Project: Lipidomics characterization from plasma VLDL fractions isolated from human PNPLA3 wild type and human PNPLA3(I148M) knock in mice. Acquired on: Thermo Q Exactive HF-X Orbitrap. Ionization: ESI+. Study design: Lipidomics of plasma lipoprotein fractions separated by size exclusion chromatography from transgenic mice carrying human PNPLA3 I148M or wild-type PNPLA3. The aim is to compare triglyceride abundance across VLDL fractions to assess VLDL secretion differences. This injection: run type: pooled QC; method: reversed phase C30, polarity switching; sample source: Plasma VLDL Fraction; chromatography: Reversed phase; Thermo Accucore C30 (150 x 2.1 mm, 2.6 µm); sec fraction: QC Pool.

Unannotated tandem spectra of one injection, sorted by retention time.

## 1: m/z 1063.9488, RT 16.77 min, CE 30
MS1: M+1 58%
strong (>30%): 97.0762
medium (5-30%): 211.0528

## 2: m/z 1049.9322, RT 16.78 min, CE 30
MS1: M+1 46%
strong (>30%): 83.0607
medium (5-30%): 384.3259 386.3403 401.3495 702.5505 931.2587
weak (<5%): 105.0699 263.9073 403.3663 432.6670 603.2991 976.0566

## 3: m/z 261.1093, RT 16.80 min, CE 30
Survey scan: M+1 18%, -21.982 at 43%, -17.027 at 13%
strong (>30%): 173.0807 261.1089
medium (5-30%): 52.9682 55.0324 130.8246

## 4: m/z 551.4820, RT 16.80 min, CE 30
strong (>30%): 57.0704 69.0453 75.0267 109.1013 138.0118 213.7594 213.7717 342.6774 439.2022 458.2604 495.2642

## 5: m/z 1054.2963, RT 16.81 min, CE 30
strong (>30%): 73.0473 91.0577 167.0549 225.0423 239.0941 285.0088 299.0610 355.0692 359.0276
medium (5-30%): 75.0268 149.0446 221.0840 227.0212 281.0509 344.9757 415.0345 471.9912 541.2132 548.7626 695.3391 702.8517 1031.7733

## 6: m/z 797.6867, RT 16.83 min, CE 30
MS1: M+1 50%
strong (>30%): 97.0762
weak (<5%): 213.0388

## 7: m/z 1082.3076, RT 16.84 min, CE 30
strong (>30%): 97.0763
medium (5-30%): 117.0423 123.0183 128.0575 134.9715 262.1342 285.7601 309.7148 381.9745 567.1655 603.2326 624.0216 648.6464 703.4210 757.3142 769.1785 825.7940

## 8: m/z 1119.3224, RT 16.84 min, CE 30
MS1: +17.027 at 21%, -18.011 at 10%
strong (>30%): 83.0607

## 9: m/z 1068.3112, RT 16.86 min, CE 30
strong (>30%): 83.0606 100.0719 101.1076 150.0702 239.0938 275.2076 324.2355 362.0563 384.3261 385.3295 704.4196 793.4129

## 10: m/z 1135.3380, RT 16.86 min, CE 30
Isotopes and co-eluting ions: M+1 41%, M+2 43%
strong (>30%): 97.0763
medium (5-30%): 98.0796

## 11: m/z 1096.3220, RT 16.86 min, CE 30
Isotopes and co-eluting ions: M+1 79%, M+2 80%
strong (>30%): 91.0578 99.9319 111.0919 161.8373 167.0553 239.0947 285.0096 299.0613 301.0941 355.0699 359.0284 523.8253 547.5384 571.4641 608.0961 701.0928 703.7556 858.3710 882.2260 992.8140

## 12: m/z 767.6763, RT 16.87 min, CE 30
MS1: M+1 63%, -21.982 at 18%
strong (>30%): 83.0607
medium (5-30%): 386.3414
weak (<5%): 384.3263 700.1108

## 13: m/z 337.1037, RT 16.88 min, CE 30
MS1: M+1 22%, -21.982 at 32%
strong (>30%): 337.1037
medium (5-30%): 123.0846 148.1262 149.0709

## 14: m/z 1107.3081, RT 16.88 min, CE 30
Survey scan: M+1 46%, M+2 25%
strong (>30%): 82.9957 137.1506 203.2043 325.0699 426.8506 477.0222 704.1797 806.9700

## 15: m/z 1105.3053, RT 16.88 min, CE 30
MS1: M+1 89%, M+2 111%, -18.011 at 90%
strong (>30%): 153.0576 248.9390 253.1105 273.2289 303.7553 350.0071 350.0305 524.2845 597.2528 703.8805 778.3747 826.4948 1022.6252

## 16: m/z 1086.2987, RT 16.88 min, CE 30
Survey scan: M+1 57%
strong (>30%): 152.1770 161.8517 165.1061 267.7898 396.8307 600.5365 667.3561 703.8724 703.9474

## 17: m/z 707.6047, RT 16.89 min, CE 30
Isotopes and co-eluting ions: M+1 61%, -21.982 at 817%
strong (>30%): 707.6038
medium (5-30%): 703.5317
weak (<5%): 69.0453 189.8287 596.3636 632.0821 663.4355

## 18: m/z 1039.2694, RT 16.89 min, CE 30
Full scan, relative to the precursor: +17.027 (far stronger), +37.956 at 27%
strong (>30%): 73.0473 91.0577 149.0446 167.0551 221.0838 225.0424 239.0943 285.0089 299.0609 355.0688 359.0273
medium (5-30%): 240.0944 281.0502 286.0091 287.0062 300.0612 301.0576 344.9750 356.0696 357.0669 360.0278 361.0247

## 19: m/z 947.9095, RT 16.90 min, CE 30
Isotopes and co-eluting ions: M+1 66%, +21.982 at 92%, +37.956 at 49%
strong (>30%): 100.1123 381.3829 383.3985 647.6437
medium (5-30%): 364.3563 366.3718 384.3248

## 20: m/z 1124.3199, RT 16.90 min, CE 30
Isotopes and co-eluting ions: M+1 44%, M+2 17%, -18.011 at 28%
strong (>30%): 83.0608
medium (5-30%): 84.0641 85.0763

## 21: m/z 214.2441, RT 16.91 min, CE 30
strong (>30%): 191.0237
medium (5-30%): 70.9946 112.0758 113.9555 161.9732

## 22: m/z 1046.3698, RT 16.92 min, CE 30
strong (>30%): 211.1659
medium (5-30%): 103.1111 132.8284 171.7980 184.0733 210.8565 218.0527 223.2646 225.9139 253.8405 572.2961 692.4627 789.0806 811.6251 933.4745

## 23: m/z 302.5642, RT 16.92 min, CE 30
strong (>30%): 54.0807 64.0827 125.0013 140.0344 144.1128 151.8591 261.1085

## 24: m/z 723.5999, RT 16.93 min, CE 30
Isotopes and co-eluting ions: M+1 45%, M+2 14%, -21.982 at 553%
strong (>30%): 723.5994
weak (<5%): 60.0843 83.0607 133.1257 169.8884 203.1856 343.0452 394.8952 495.2672 586.9289 593.4120

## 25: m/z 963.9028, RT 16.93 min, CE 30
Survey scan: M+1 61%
strong (>30%): 100.1122 381.3829 645.6277
medium (5-30%): 364.3566
weak (<5%): 703.4102

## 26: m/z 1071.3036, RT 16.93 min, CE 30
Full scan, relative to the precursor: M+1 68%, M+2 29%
strong (>30%): 101.8671 108.9192 282.0982 600.5688 666.6332 699.1362 703.4444 736.5674

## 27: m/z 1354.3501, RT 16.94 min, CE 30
strong (>30%): 285.0089 299.0609 355.0690 359.0273
medium (5-30%): 149.0446 167.0550 223.0632 225.0421 226.0420 227.0392 239.0943 281.0507 286.0085 287.0066 300.0609 301.0589 341.0176 344.9758 356.0702 357.0676 360.0277 361.0243

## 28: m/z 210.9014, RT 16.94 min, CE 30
strong (>30%): 128.0192 147.0498 149.0595
medium (5-30%): 70.9563 76.9589 86.9931 105.0035 105.0335 110.0089 187.8503

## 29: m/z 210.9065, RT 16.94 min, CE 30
strong (>30%): 110.0087 128.0191 147.0500 149.0591
medium (5-30%): 66.9831 86.9930 90.9768 105.0033 105.0336 118.1184 169.0340 170.0654

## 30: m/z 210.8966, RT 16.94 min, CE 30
strong (>30%): 128.0191 147.0500 149.0594
medium (5-30%): 86.8669 89.0595 105.0036 105.0333 110.0088 165.0608 170.0663

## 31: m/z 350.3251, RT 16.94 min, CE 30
strong (>30%): 210.0360
medium (5-30%): 57.0705 88.9322 89.0601 112.8557 144.0648 151.0961 182.9266 210.0237 261.8903 269.2573 316.7240

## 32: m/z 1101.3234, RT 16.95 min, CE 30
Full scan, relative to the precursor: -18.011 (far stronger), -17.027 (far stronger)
strong (>30%): 93.0610 107.8998 117.1072 486.3486 493.5836 503.0846 603.8576 704.0054 704.0775 811.6088 1042.5774

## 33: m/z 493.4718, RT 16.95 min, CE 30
strong (>30%): 69.0452 493.4731
medium (5-30%): 53.0629 75.0265 93.0368 93.9669 108.0926 112.0815 164.0642 234.7314 249.1336 356.8098 377.4141 383.9436 439.1205 451.7653 462.3384

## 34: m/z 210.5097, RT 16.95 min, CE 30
strong (>30%): 105.0037 110.0089 128.0193 147.0499 149.0597 168.0766
medium (5-30%): 151.0352 171.0464

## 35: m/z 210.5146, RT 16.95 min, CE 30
strong (>30%): 110.0088 128.0191 147.0500 149.0593 168.0763
medium (5-30%): 74.0721 105.0032

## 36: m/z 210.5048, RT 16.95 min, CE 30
strong (>30%): 128.0193 147.0499 168.0766 193.1333
medium (5-30%): 62.0830 67.0818 102.9061 105.1062 154.9358

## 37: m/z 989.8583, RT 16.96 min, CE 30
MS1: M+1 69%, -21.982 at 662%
strong (>30%): 210.1003 689.5929 989.8610
medium (5-30%): 122.9934 134.0784 155.1869 210.0876 299.0235 400.1353 590.2675

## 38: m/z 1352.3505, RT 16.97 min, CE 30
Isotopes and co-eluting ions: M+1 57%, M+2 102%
strong (>30%): 225.0424 285.0088 299.0609 355.0690 359.0272
medium (5-30%): 149.0446 167.0551 223.0627 226.0423 239.0941 266.9992 268.9786 281.0509 341.0175 344.9754 357.0657 429.0882 699.3018
weak (<5%): 227.0218 371.1005 415.0336 1238.0472

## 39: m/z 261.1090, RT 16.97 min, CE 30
strong (>30%): 261.1094
medium (5-30%): 173.0804 200.8924

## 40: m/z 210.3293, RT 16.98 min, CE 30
strong (>30%): 168.0765
medium (5-30%): 65.9598 95.0708 166.1718 193.1335

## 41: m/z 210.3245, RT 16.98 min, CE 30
strong (>30%): 165.1384 168.0769 193.1337
medium (5-30%): 186.9005

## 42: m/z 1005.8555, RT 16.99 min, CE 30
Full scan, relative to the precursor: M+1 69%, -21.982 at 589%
strong (>30%): 211.1547 705.5887 1005.8539
medium (5-30%): 211.1749 834.4547
weak (<5%): 603.6943 620.0058 706.0712

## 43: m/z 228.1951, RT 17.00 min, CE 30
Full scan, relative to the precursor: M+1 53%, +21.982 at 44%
strong (>30%): 81.0703 83.0859 84.9601 95.0857 97.1015 109.1013 146.0379 175.1479 193.1584
medium (5-30%): 67.0549 69.0704 93.0703 107.0857 119.0855 133.1011 137.0962 141.1018 147.1162 149.1318 151.1478 172.9258 211.1884

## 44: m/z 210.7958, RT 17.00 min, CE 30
strong (>30%): 128.0191 147.0497 149.0594
medium (5-30%): 58.9470 83.8933 105.0035 105.0333 110.0090 134.9232 165.0602 170.0655

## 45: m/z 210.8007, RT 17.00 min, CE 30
strong (>30%): 110.0089 128.0190 147.0500 149.0595
medium (5-30%): 59.0883 64.9946 86.9818 86.9929 178.9351 202.0582

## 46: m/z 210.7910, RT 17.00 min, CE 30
strong (>30%): 128.0191 147.0501 149.0596
medium (5-30%): 80.9482 86.0631 86.9932 105.0035 105.0338 110.0087 138.9076 146.0294 156.1337 161.8301 162.9223 170.0658 187.9380

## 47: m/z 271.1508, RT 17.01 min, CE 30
strong (>30%): 271.1510
medium (5-30%): 167.1039 211.0936 229.1037
weak (<5%): 67.9792 189.9020 207.1335 215.1484

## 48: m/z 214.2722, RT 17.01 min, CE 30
strong (>30%): 191.0235
medium (5-30%): 61.9896 94.9447 95.0857 112.0277 191.8759

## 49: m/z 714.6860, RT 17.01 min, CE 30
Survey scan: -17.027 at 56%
strong (>30%): 105.0699 386.3405 414.3720 415.3748 703.2614
medium (5-30%): 78.0965 84.1178 126.9670 380.7594 384.3245 533.6215 606.5840

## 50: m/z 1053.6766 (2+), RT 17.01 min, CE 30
strong (>30%): 225.0422 239.0941 285.0088 299.0607 355.0688 359.0271
medium (5-30%): 149.0445 167.0550 221.0837 227.0214 281.0503 341.0169 344.9754 415.0354 418.9939 429.0875
weak (<5%): 400.9834

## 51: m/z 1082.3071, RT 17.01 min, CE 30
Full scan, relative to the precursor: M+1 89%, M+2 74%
strong (>30%): 97.0763 149.0452 167.0552 239.0938 299.0625 355.0692 407.0253 699.2892
medium (5-30%): 91.0576 118.9451 218.9408 480.0132 731.0214

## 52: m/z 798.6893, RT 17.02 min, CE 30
strong (>30%): 97.0762
medium (5-30%): 73.0473 91.0576 98.0796 167.0551 211.0417 211.0542 221.0838 225.0423 239.0944 285.0084 299.0604 355.0688 359.0270

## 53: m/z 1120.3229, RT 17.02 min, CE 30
strong (>30%): 83.0607
weak (<5%): 84.0641

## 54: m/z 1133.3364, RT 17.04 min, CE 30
strong (>30%): 97.0762

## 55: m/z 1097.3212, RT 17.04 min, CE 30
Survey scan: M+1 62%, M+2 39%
strong (>30%): 107.9584 225.0986 253.8455 390.8684 699.1612

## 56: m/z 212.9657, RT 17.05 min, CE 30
strong (>30%): 76.0392 79.0916 88.0761 92.9196 128.9200 130.0168

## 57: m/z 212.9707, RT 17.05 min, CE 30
strong (>30%): 60.9552 64.9875 88.0760 89.0600 90.0632 99.0707 130.0169 161.8141 196.1263

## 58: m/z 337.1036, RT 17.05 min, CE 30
strong (>30%): 337.1037
medium (5-30%): 57.0167 67.0740 68.0383 71.9101 94.9153 164.9579 181.0167 184.9070 271.2777 290.2194

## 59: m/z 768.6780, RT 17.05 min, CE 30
strong (>30%): 83.0608
medium (5-30%): 84.0640 319.9219 387.3431 490.4134 699.2840
weak (<5%): 81.9394 94.8961 119.8719 189.8331 200.2250 220.2213 222.8303 250.9290 369.2023 381.6735

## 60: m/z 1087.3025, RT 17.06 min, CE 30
strong (>30%): 78.0493 132.1046 341.3915 372.7155 618.9619 703.0027 785.7969 795.0321 1077.2688
